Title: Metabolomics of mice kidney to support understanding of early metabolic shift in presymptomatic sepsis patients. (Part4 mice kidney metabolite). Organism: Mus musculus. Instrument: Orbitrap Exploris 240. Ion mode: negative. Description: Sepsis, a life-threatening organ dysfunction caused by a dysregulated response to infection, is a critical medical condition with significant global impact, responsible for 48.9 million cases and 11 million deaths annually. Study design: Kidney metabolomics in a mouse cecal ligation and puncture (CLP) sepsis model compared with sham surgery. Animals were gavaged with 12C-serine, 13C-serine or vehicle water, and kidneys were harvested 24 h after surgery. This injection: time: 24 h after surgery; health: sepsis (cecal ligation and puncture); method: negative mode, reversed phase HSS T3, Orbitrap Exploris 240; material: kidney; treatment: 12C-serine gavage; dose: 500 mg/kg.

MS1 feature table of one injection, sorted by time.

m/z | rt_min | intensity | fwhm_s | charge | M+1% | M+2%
361.105 | 5.59 | 2.6e5 | 3 | - | - | -
496.055 | 5.59 | 2.1e5 | 4 | - | - | -
302.136 | 5.59 | 1.8e5 | 3 | - | - | -
359.194 | 5.59 | 1.3e5 | 3 | - | - | -
367.960 | 5.59 | 1.0e5 | 5 | - | - | -
312.951 | 5.59 | 1.0e5 | 5 | - | - | -
337.008 | 5.59 | 9.3e4 | 3 | - | - | -
347.037 | 5.59 | 9.0e4 | 3 | - | - | -
322.980 | 5.59 | 8.1e4 | 5 | - | - | -
280.041 | 5.59 | 7.9e4 | 5 | - | - | -
377.989 | 5.59 | 7.8e4 | 5 | - | - | -
359.230 | 5.59 | 7.6e4 | 3 | - | - | -
306.999 | 5.59 | 7.5e4 | 5 | - | - | -
441.045 | 5.59 | 7.2e4 | 4 | - | - | -
455.932 | 5.59 | 6.9e4 | 5 | - | - | -
382.006 | 5.60 | 3.5e5 | 3 | 1 | 11 | 26
298.965 | 5.60 | 1.8e5 | 3 | - | - | -
371.977 | 5.60 | 1.6e5 | 3 | - | - | -
376.981 | 5.60 | 1.1e5 | 3 | - | - | -
606.307 | 5.60 | 9.2e4 | 3 | 2 | 94 | -
288.937 | 5.60 | 9.1e4 | 5 | - | - | -
373.974 | 5.60 | 8.9e4 | 3 | - | - | -
354.999 | 5.60 | 8.8e4 | 5 | - | - | -
300.963 | 5.60 | 7.1e4 | 3 | - | - | -
372.985 | 5.60 | 6.9e4 | 3 | - | - | -
400.170 | 5.61 | 1.9e5 | 3 | - | - | -
468.187 | 5.61 | 9.7e4 | 3 | - | - | -
415.232 | 5.61 | 9.3e4 | 5 | - | - | -
322.154 | 5.61 | 7.0e4 | 3 | - | - | -
540.315 | 5.61 | 6.0e4 | 3 | - | - | -
432.210 | 5.61 | 5.8e4 | 3 | - | - | -
258.146 | 5.63 | 3.9e5 | 5 | 1 | 13 | -
128.878 | 5.63 | 1.4e5 | 12 | - | - | -
604.287 | 5.63 | 1.3e5 | 2 | - | - | -
682.304 | 5.63 | 9.8e4 | 3 | - | - | -
631.306 | 5.63 | 9.8e4 | 3 | - | - | -
568.310 | 5.63 | 9.2e4 | 3 | - | - | -
304.097 | 5.63 | 8.5e4 | 3 | - | - | -
143.935 | 5.63 | 7.7e4 | 11 | - | - | -
153.900 | 5.63 | 5.7e4 | 5 | - | - | -
